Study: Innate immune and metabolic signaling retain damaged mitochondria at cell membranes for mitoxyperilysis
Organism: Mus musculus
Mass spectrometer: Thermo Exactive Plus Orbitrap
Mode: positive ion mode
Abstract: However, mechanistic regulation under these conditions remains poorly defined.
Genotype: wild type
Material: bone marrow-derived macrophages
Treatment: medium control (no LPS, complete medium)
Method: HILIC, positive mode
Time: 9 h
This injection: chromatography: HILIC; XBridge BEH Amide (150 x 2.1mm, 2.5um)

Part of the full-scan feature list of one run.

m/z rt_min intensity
326.7305 11.34 2.6e5
243.1822 11.34 2.1e5
322.7367 11.34 1.9e5
518.3209 11.38 2.0e6
621.2992 11.38 1.0e6
186.2214 11.38 5.2e5
240.0894 11.38 3.3e5
322.2705 11.38 1.8e5
494.3232 11.42 1.7e6
504.3052 11.42 1.1e6
284.2939 11.42 7.9e5
252.2679 11.42 5.1e5
526.2877 11.42 3.4e5
399.1433 11.42 2.9e5
337.2726 11.42 2.5e5
336.5668 11.42 2.4e5
298.2731 11.42 2.3e5
394.1960 11.42 2.2e5
482.3594 11.46 1.7e6
526.3132 11.46 1.5e6
480.3075 11.46 1.4e6
548.2953 11.46 5.9e5
502.2898 11.46 3.5e5
130.0862 11.50 1.9e6
313.2727 11.50 2.2e5
272.2940 11.50 1.8e5
468.3075 11.54 2.0e6
454.2918 11.54 1.4e6
476.2739 11.54 3.6e5
286.2732 11.54 3.2e5
311.2571 11.54 2.3e5
197.0005 11.58 2.5e6
110.0199 11.58 1.9e6
172.9561 11.58 1.6e6
131.9297 11.58 1.3e6
228.2317 11.58 9.5e5
324.2635 11.58 7.0e5
173.9846 11.58 6.8e5
157.9745 11.58 5.0e5
169.1333 11.58 4.9e5
199.0009 11.58 4.5e5
133.9267 11.58 4.0e5
267.2060 11.58 2.9e5
208.8172 11.58 2.8e5
151.0612 11.58 2.6e5
266.7753 11.58 2.4e5
154.9772 11.58 2.2e5
174.9563 11.58 1.9e5
149.9402 11.58 1.8e5
381.1869 11.62 2.1e6
601.3335 11.62 2.0e6
645.2966 11.62 1.1e6
341.3038 11.62 8.9e5
89.5066 11.62 5.8e5
303.3077 11.62 3.8e5
703.2543 11.62 3.1e5
646.3905 11.62 2.8e5
323.4712 11.62 2.3e5
621.2987 11.66 1.6e6
599.3177 11.66 9.0e5
643.2810 11.66 5.4e5
182.1902 11.66 3.9e5
247.0932 11.66 2.3e5
846.4744 11.66 2.1e5
217.1542 11.66 2.0e5
498.2817 11.66 1.9e5
587.3542 11.70 8.3e5
244.2264 11.70 4.7e5
86.0962 11.70 4.0e5
230.2473 11.70 3.4e5
137.0025 11.70 2.8e5
144.1211 11.70 2.4e5
609.3354 11.70 2.1e5
161.1171 11.74 7.2e5
556.3956 11.74 6.9e5
585.3385 11.74 6.5e5
137.0876 11.74 4.2e5
138.1276 11.74 4.0e5
607.3205 11.74 2.7e5
297.2891 11.74 2.6e5
338.2791 11.78 1.1e6
281.2215 11.78 9.1e5
555.2912 11.78 8.6e5
595.2840 11.78 4.3e5
181.0094 11.78 2.7e5
205.1543 11.78 2.6e5
362.7578 11.78 2.3e5
186.9541 11.78 2.1e5
313.1536 11.78 1.8e5
221.2008 11.78 1.8e5
302.3043 11.82 2.5e6
226.1796 11.82 2.0e6
131.9297 11.82 1.5e6
172.9561 11.82 1.2e6
197.0005 11.82 1.2e6
113.9636 11.82 5.2e5
90.0630 11.82 5.2e5
154.9900 11.82 4.6e5
157.9745 11.82 4.4e5
137.0033 11.82 4.3e5
190.1587 11.82 3.2e5
573.3018 11.82 2.3e5
336.5667 11.82 2.0e5
188.9511 11.82 1.9e5
98.5119 11.86 2.5e6
110.0199 11.86 1.5e6
184.1442 11.86 1.1e6
137.0283 11.86 2.5e5
74.0795 11.86 2.3e5
106.0862 11.90 5.4e5
559.3226 11.90 4.1e5
184.1694 11.90 3.2e5
128.1068 11.90 2.5e5
243.1737 11.94 4.9e5
420.3178 11.94 4.1e5
318.2992 11.94 4.0e5
86.0599 11.94 3.3e5
110.0348 11.94 2.6e5
74.1133 11.94 2.1e5
74.0798 11.94 2.0e5
210.1346 11.98 1.4e6
195.0987 11.98 9.5e5
119.0351 11.98 5.0e5
196.1694 11.98 3.8e5
208.1693 11.98 3.5e5
273.0835 11.98 3.3e5
718.0197 11.98 3.2e5
716.0227 11.98 3.1e5
181.1697 11.98 2.3e5
398.0047 11.98 2.0e5
343.0045 12.02 1.3e6
341.0075 12.02 7.3e5
134.1174 12.02 6.4e5
404.1414 12.02 5.7e5
245.0761 12.02 5.3e5
183.9957 12.02 4.3e5
181.9986 12.02 4.3e5
347.9599 12.02 3.9e5
266.0877 12.02 3.8e5
349.9569 12.02 3.2e5
267.0580 12.02 2.8e5
288.0046 12.02 2.1e5
345.9629 12.02 2.0e5
396.0076 12.02 1.8e5
399.1434 12.02 1.8e5
367.1713 12.06 1.0e6
144.0654 12.06 3.5e5
161.0919 12.06 3.4e5
372.0766 12.06 3.1e5
272.2575 12.06 2.8e5
285.2165 12.10 1.6e6
269.1853 12.10 6.9e5
227.1247 12.10 6.1e5
136.0481 12.10 3.3e5
226.1909 12.10 2.8e5
226.0818 12.10 2.8e5
187.1551 12.10 2.2e5
137.0586 12.10 2.0e5
142.1589 12.14 2.2e6
140.1432 12.14 1.2e6
279.1694 12.14 4.0e5
433.3302 12.14 3.9e5
274.0914 12.14 3.8e5
700.5695 12.14 3.5e5
284.0980 12.14 2.9e5
292.1019 12.14 2.2e5
520.5084 12.14 1.8e5
381.1870 12.17 1.6e6
206.0843 12.17 8.9e5
213.1594 12.17 5.4e5
112.0504 12.17 3.9e5
171.1319 12.17 2.7e5
101.0596 12.17 2.3e5
473.2636 12.21 2.3e6
460.2684 12.21 2.1e6
98.5119 12.21 2.0e6
197.0006 12.21 1.5e6
172.9562 12.21 1.4e6
432.2370 12.21 1.4e6
110.0199 12.21 1.0e6
382.1999 12.21 6.0e5
119.0854 12.21 5.5e5
173.9846 12.21 5.0e5
202.1799 12.21 4.9e5
189.8882 12.21 3.0e5
290.0016 12.21 2.9e5
208.8172 12.21 2.5e5
135.0803 12.21 2.3e5
206.8202 12.21 2.3e5
201.1595 12.21 2.2e5
269.1011 12.25 2.0e6
115.0631 12.25 4.6e5
116.1433 12.25 3.2e5
720.0167 12.25 2.7e5
345.0016 12.29 1.1e6
346.9986 12.29 4.8e5
172.1191 12.29 4.4e5
291.9986 12.29 1.9e5
239.1749 12.33 3.1e5
324.7337 12.37 1.9e5
524.2978 12.41 4.5e5
247.1435 12.41 3.1e5
334.2941 12.41 1.9e5
85.0760 12.45 2.0e6
128.1181 12.45 1.7e6
353.1156 12.45 4.5e5
164.0565 12.45 3.1e5
215.1751 12.45 1.9e5
526.3135 12.49 1.7e6
363.2884 12.49 9.1e5
165.1386 12.49 6.9e5
548.2958 12.49 3.5e5
113.9636 12.49 3.0e5
582.2325 12.49 1.9e5
227.1750 12.49 1.9e5
184.0967 12.53 3.2e5
139.0501 12.57 9.9e5
87.0440 12.57 7.1e5
361.2727 12.61 1.9e6
202.1072 12.61 9.6e5
621.3002 12.61 8.7e5
242.0994 12.61 7.5e5
643.2830 12.61 4.9e5
166.0721 12.61 3.8e5
603.2918 12.61 3.5e5
203.0149 12.61 2.3e5
116.0454 12.65 5.0e5
88.1120 12.69 5.5e5
90.0629 12.69 4.5e5
181.0330 12.69 2.1e5
498.2821 12.69 2.0e5
280.2142 12.73 1.9e6
159.0512 12.73 1.4e6
153.1385 12.73 1.3e6
136.1120 12.73 1.2e6
367.1713 12.73 8.6e5
379.2637 12.73 8.0e5
168.1575 12.73 7.0e5
260.1850 12.73 6.6e5
236.2116 12.73 4.5e5
96.0807 12.73 3.5e5
337.2729 12.73 2.3e5
298.1137 12.73 2.0e5
172.1462 12.77 2.1e6
601.3338 12.77 1.8e6
623.3148 12.77 1.7e6
419.3145 12.77 1.4e6
341.3039 12.77 7.6e5
122.0963 12.77 5.5e5
171.2083 12.77 4.5e5
152.0566 12.77 3.1e5
645.2970 12.77 2.9e5
195.1143 12.77 2.7e5
259.2050 12.77 2.5e5
313.2728 12.77 2.2e5
587.3544 12.81 6.4e5
329.1585 12.81 3.7e5
157.1335 12.85 2.5e6
581.3073 12.85 2.3e6
83.0854 12.85 1.8e6
599.3180 12.85 7.3e5
585.3388 12.89 5.4e5
292.1019 12.89 4.9e5
152.1181 12.89 2.6e5
311.2572 12.89 2.5e5
274.0915 12.93 9.7e5
213.1959 12.93 6.1e5
211.1802 12.93 4.5e5
700.5697 12.93 3.2e5
599.5473 12.97 2.1e6
555.2915 12.97 8.5e5
377.1445 12.97 8.4e5
239.2113 12.97 1.9e5
279.1696 13.01 4.4e5
559.3229 13.01 3.7e5
114.0549 13.05 4.7e5
126.1025 13.05 3.3e5
132.0655 13.05 2.5e5
234.1960 13.05 2.2e5
246.2058 13.09 9.3e5
187.1439 13.09 7.7e5
199.1803 13.09 4.1e5
272.1849 13.09 3.6e5
153.0480 13.09 3.2e5
304.2110 13.09 2.7e5
206.1748 13.09 1.8e5
465.3443 13.17 9.0e5
156.1495 13.17 3.2e5
172.1694 13.17 2.6e5
225.1957 13.17 2.6e5
228.0975 13.17 2.3e5
245.1854 13.21 1.2e6
307.2664 13.21 2.2e5
197.1283 13.21 2.1e5
109.0759 13.21 2.0e5
84.0807 13.21 1.8e5
138.0427 13.25 2.2e6
342.1761 13.25 1.1e6
291.0691 13.25 1.1e6
314.1449 13.25 4.3e5
139.0499 13.25 3.9e5
137.0883 13.25 3.1e5
153.1022 13.25 1.8e5
90.0630 13.29 4.5e5
86.0963 13.33 1.5e6
100.1120 13.33 1.4e6
108.0735 13.33 8.7e5
139.0025 13.33 2.9e5
251.0690 13.33 2.0e5
139.0524 13.33 1.9e5
266.1380 13.37 5.7e5
197.1647 13.37 3.5e5
215.1750 13.41 2.1e6
131.9297 13.41 1.2e6
172.9562 13.41 1.1e6
160.0756 13.41 6.0e5
264.1071 13.41 5.6e5
184.1694 13.41 4.9e5
133.9268 13.41 3.6e5
174.9532 13.41 3.4e5
138.1276 13.45 2.5e6
111.0916 13.45 1.5e6
73.0760 13.45 5.0e5
88.0505 13.45 3.9e5
270.0847 13.45 2.4e5
141.1021 13.49 5.9e5
123.1167 13.49 4.9e5
168.1381 13.49 3.0e5
101.1073 13.49 2.7e5
110.0348 13.49 2.5e5
171.1319 13.49 2.3e5
204.1493 13.49 2.2e5
137.1072 13.53 2.3e6
281.1157 13.53 9.9e5
180.1494 13.53 4.9e5
185.1283 13.53 4.2e5
206.1748 13.53 3.4e5
181.1333 13.53 2.5e5
327.1401 13.57 2.0e6
155.1178 13.57 1.5e6
154.1337 13.57 1.1e6
119.0351 13.57 3.7e5
339.0463 13.57 2.4e5
137.0872 13.57 2.0e5
208.1806 13.61 1.8e6
244.1537 13.61 7.8e5
720.9476 13.61 2.8e5
733.9558 13.61 2.8e5
127.0865 13.61 2.6e5
131.1178 13.61 1.9e5
155.1541 13.65 6.2e5
199.1439 13.65 2.1e5
138.1105 13.65 2.0e5
144.9379 13.65 1.9e5
274.0914 13.69 1.5e6
292.1018 13.69 9.7e5
60.0809 13.69 6.2e5
173.1647 13.69 3.9e5
126.9719 13.69 1.9e5
678.9004 13.73 2.3e6
689.8916 13.73 8.9e5
669.8964 13.73 4.6e5
819.2847 13.73 4.0e5
104.1355 13.73 3.7e5
680.8857 13.73 3.5e5
700.8825 13.73 2.8e5
705.8604 13.73 2.6e5
711.8733 13.73 1.8e5
499.0562 13.77 8.5e5
170.0962 13.77 8.1e5
501.0532 13.77 6.0e5
450.0469 13.77 5.2e5
229.1582 13.77 3.9e5
503.0502 13.77 2.9e5
329.1485 13.81 1.3e6
104.0788 13.81 1.2e6
165.1393 13.81 2.4e5
495.0619 13.81 2.0e5
104.1344 13.85 7.9e5
495.2377 13.85 2.3e5
465.3444 13.85 2.1e5
148.1138 13.85 1.8e5
533.3553 13.89 5.1e5
201.1151 13.89 3.0e5
524.3499 13.89 2.5e5
368.1594 13.89 1.8e5
152.0566 13.93 7.2e5
127.1229 13.93 5.4e5
218.1415 13.93 2.4e5
157.0971 13.93 2.3e5
84.0808 13.93 2.1e5
614.3799 13.93 1.8e5
187.0534 13.97 3.4e5
199.1804 13.97 2.4e5
201.1596 13.97 2.0e5
120.1018 14.01 2.3e6
162.0792 14.01 3.3e5
117.1022 14.01 3.0e5
60.0560 14.01 2.8e5
234.0402 14.05 2.0e5
